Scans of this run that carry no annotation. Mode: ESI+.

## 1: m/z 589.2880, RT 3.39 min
| m/z | rel. int. |
|---|---|
| 561.892 | 999 |
| 113.061 | 915 |
| 156.953 | 915 |
| 578.350 | 898 |
| 582.079 | 898 |
| 514.296 | 882 |
| 345.074 | 865 |
| 556.804 | 849 |
| 169.961 | 832 |
| 267.119 | 832 |
| 277.124 | 732 |
| 545.190 | 732 |
| 405.146 | 716 |
| 451.265 | 716 |
| 586.832 | 716 |
| 382.220 | 682 |
| 504.279 | 682 |
| 468.875 | 666 |
| 343.088 | 633 |
| 532.990 | 616 |
| 586.490 | 616 |
| 585.801 | 599 |
| 453.249 | 582 |
| 317.131 | 566 |
| 345.178 | 566 |
| 351.107 | 532 |
| 429.068 | 532 |
| 546.280 | 532 |
| 250.138 | 516 |
| 133.087 | 466 |
| 367.183 | 466 |
| 367.927 | 466 |
| 233.070 | 449 |

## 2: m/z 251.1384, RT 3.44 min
| m/z | rel. int. |
|---|---|
| 207.177 | 999 |
| 226.147 | 946 |
| 161.134 | 821 |
| 249.100 | 749 |
| 191.021 | 732 |
| 136.040 | 678 |
| 232.132 | 678 |
| 204.175 | 571 |
| 107.079 | 393 |

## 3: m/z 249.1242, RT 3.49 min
| m/z | rel. int. |
|---|---|
| 184.978 | 999 |
| 192.090 | 955 |
| 231.211 | 912 |
| 164.124 | 803 |
| 211.065 | 781 |
| 182.986 | 673 |
| 247.132 | 608 |
| 201.172 | 130 |
| 244.238 | 130 |

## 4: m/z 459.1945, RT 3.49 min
| m/z | rel. int. |
|---|---|
| 262.111 | 999 |
| 146.959 | 982 |
| 451.908 | 916 |
| 452.234 | 866 |
| 190.101 | 849 |
| 343.185 | 815 |
| 420.309 | 766 |
| 235.082 | 749 |
| 110.060 | 732 |
| 397.044 | 732 |
| 195.122 | 716 |
| 135.048 | 699 |
| 237.122 | 699 |
| 330.085 | 699 |
| 393.203 | 699 |
| 456.298 | 699 |
| 123.046 | 682 |
| 131.077 | 682 |
| 181.051 | 616 |
| 349.175 | 616 |
| 433.180 | 616 |
| 445.232 | 616 |
| 235.113 | 599 |
| 421.179 | 599 |
| 139.078 | 566 |
| 167.104 | 566 |
| 351.123 | 566 |
| 442.227 | 566 |
| 451.126 | 566 |
| 387.228 | 549 |
| 293.140 | 516 |
| 441.148 | 483 |

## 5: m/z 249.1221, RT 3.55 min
| m/z | rel. int. |
|---|---|
| 221.945 | 999 |
| 188.047 | 868 |
| 176.055 | 802 |
| 232.078 | 753 |
| 222.226 | 704 |
| 142.992 | 688 |
| 171.162 | 655 |
| 206.039 | 606 |
| 219.105 | 590 |
| 192.010 | 573 |
| 247.092 | 573 |
| 147.010 | 540 |
| 247.167 | 540 |
| 239.124 | 393 |

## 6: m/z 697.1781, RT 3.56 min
| m/z | rel. int. |
|---|---|
| 695.232 | 999 |
| 252.081 | 914 |
| 266.054 | 802 |
| 533.216 | 802 |
| 655.370 | 746 |
| 441.269 | 731 |
| 635.698 | 731 |
| 438.231 | 717 |
| 339.193 | 703 |
| 353.207 | 703 |
| 385.050 | 703 |
| 408.478 | 703 |
| 119.862 | 689 |
| 250.135 | 689 |
| 628.319 | 689 |
| 437.178 | 675 |
| 215.035 | 647 |
| 689.905 | 619 |
| 356.118 | 577 |
| 369.001 | 577 |
| 149.061 | 563 |
| 181.102 | 563 |
| 281.174 | 563 |
| 404.218 | 549 |
| 440.191 | 549 |
| 155.075 | 520 |
| 195.117 | 520 |
| 325.058 | 506 |
| 343.001 | 506 |
| 378.147 | 506 |
| 287.148 | 478 |
| 456.310 | 478 |
| 507.305 | 478 |
| 190.052 | 464 |
| 199.103 | 464 |
| 367.218 | 464 |

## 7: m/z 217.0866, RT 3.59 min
| m/z | rel. int. |
|---|---|
| 148.081 | 999 |
| 174.990 | 942 |
| 111.086 | 886 |
| 153.094 | 867 |
| 98.979 | 848 |
| 155.112 | 829 |
| 105.937 | 810 |
| 199.969 | 735 |
| 110.895 | 660 |
| 171.071 | 660 |
| 202.096 | 547 |
| 208.241 | 528 |

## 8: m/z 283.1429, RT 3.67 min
| m/z | rel. int. |
|---|---|
| 107.054 | 999 |
| 147.078 | 422 |
| 211.074 | 416 |
| 165.076 | 339 |
| 281.178 | 333 |
| 107.073 | 328 |
| 281.157 | 305 |
| 281.166 | 300 |
| 179.086 | 278 |
| 124.121 | 261 |
| 189.131 | 261 |
| 265.260 | 261 |
| 75.976 | 250 |
| 188.888 | 250 |
| 243.135 | 244 |
| 127.078 | 239 |
| 221.195 | 222 |
| 262.257 | 222 |
| 143.917 | 216 |
| 98.855 | 211 |
| 225.095 | 211 |
| 263.738 | 211 |
| 97.072 | 205 |
| 105.073 | 205 |
| 122.108 | 200 |
| 162.877 | 200 |
| 169.791 | 200 |
| 190.143 | 200 |
| 203.111 | 200 |
| 247.248 | 200 |
| 141.166 | 194 |
| 229.213 | 194 |
| 136.119 | 189 |
| 197.062 | 189 |
| 119.029 | 183 |
| 109.105 | 166 |

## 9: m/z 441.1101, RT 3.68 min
| m/z | rel. int. |
|---|---|
| 438.258 | 999 |
| 320.190 | 760 |
| 361.116 | 586 |
| 221.119 | 554 |
| 241.973 | 500 |
| 324.105 | 500 |
| 197.132 | 488 |
| 210.066 | 488 |
| 245.122 | 488 |
| 123.044 | 478 |
| 267.097 | 478 |
| 322.091 | 478 |
| 253.144 | 467 |
| 401.175 | 456 |
| 134.873 | 445 |
| 439.223 | 445 |
| 439.252 | 434 |
| 166.062 | 423 |
| 246.108 | 413 |
| 253.910 | 413 |
| 339.132 | 413 |
| 345.046 | 413 |
| 397.136 | 413 |
| 439.187 | 413 |
| 316.115 | 402 |
| 384.142 | 402 |
| 425.089 | 402 |
| 435.221 | 402 |
| 202.952 | 391 |
| 399.125 | 391 |
| 348.169 | 369 |
| 438.182 | 369 |
| 255.063 | 358 |
| 426.308 | 358 |
| 438.215 | 348 |
| 178.187 | 337 |

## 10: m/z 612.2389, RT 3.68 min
| m/z | rel. int. |
|---|---|
| 441.151 | 999 |
| 610.233 | 540 |
| 370.103 | 443 |
| 107.050 | 419 |
| 128.169 | 403 |
| 396.066 | 403 |
| 461.212 | 395 |
| 428.052 | 387 |
| 576.631 | 387 |
| 412.146 | 362 |
| 572.181 | 362 |
| 298.776 | 354 |
| 191.102 | 346 |
| 550.167 | 346 |
| 609.240 | 338 |
| 192.088 | 330 |
| 224.135 | 330 |
| 610.280 | 330 |
| 191.071 | 322 |
| 323.099 | 322 |
| 167.071 | 314 |
| 206.048 | 314 |
| 326.114 | 314 |
| 369.131 | 314 |
| 431.175 | 314 |
| 612.248 | 314 |
| 571.158 | 306 |
| 246.158 | 298 |
| 567.217 | 290 |
| 219.064 | 282 |
| 251.125 | 282 |
| 488.995 | 282 |
| 542.776 | 282 |
| 610.329 | 282 |
| 283.170 | 274 |
| 393.121 | 274 |

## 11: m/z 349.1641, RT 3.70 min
| m/z | rel. int. |
|---|---|
| 320.101 | 999 |
| 185.103 | 886 |
| 313.186 | 837 |
| 220.001 | 806 |
| 347.078 | 757 |
| 347.145 | 709 |
| 235.178 | 693 |
| 127.036 | 677 |
| 205.123 | 660 |
| 250.094 | 660 |
| 217.967 | 644 |
| 289.209 | 628 |
| 218.175 | 596 |
| 275.210 | 596 |
| 130.036 | 564 |
| 275.167 | 564 |
| 278.050 | 548 |
| 292.110 | 548 |
| 261.140 | 532 |
| 331.077 | 532 |
| 329.923 | 483 |
| 295.216 | 451 |
| 305.017 | 242 |
| 347.178 | 226 |
| 344.946 | 209 |

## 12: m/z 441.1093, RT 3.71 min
| m/z | rel. int. |
|---|---|
| 105.075 | 999 |
| 324.141 | 788 |
| 223.144 | 775 |
| 272.099 | 775 |
| 385.235 | 762 |
| 162.068 | 696 |
| 231.028 | 696 |
| 254.993 | 696 |
| 257.206 | 696 |
| 131.078 | 683 |
| 377.904 | 670 |
| 194.093 | 644 |
| 324.055 | 644 |
| 339.225 | 644 |
| 381.191 | 631 |
| 387.210 | 631 |
| 77.877 | 618 |
| 128.911 | 578 |
| 233.922 | 578 |
| 351.150 | 578 |
| 353.032 | 565 |
| 310.084 | 552 |
| 369.120 | 552 |
| 277.092 | 539 |
| 387.370 | 539 |
| 325.956 | 526 |
| 359.077 | 526 |
| 261.237 | 512 |
| 249.183 | 500 |
| 438.243 | 500 |
| 298.229 | 486 |
| 123.082 | 460 |
| 383.144 | 460 |
| 422.263 | 447 |
| 439.207 | 447 |
| 163.149 | 434 |

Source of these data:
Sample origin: Homo sapiens
Mass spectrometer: maXis
Sample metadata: clinical group: healthy; extract: ethanol-water (1:1); material: skin swab; method: electrospray ionization (positive), C18 reverse phase, maXis Impact
Title: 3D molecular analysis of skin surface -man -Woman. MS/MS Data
